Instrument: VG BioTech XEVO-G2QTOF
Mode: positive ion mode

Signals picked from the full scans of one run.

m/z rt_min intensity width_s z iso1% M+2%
201.952 1.39 8.3e1 3 - - -
163.043 2.41 3.5e2 4 - - -
163.036 2.43 2.4e2 5 - - -
177.054 2.86 1.8e3 6 - - -
145.027 2.86 6.7e2 3 - - -
117.040 2.86 1.7e2 7 - - -
509.183 4.77 6.9e2 5 - - -
465.188 5.27 1.2e2 3 - - -
493.186 5.30 2.8e2 7 - - -
527.193 5.50 1.2e3 8 1 41 -
1152.369 5.50 1.5e2 5 - - -
1054.386 5.50 5.5e1 5 - - -
491.173 5.51 5.9e1 9 - - -
511.195 5.88 2.1e2 3 - - -
510.181 6.68 1.1e2 6 - - -
585.456 11.63 3.3e2 4 - - -
792.581 11.89 1.0e2 4 - - -
613.483 11.91 2.2e2 4 - - -
141.959 13.15 1.8e2 9 - - -
97.968 13.20 1.5e2 14 - - -
141.962 13.36 1.3e2 5 - - -
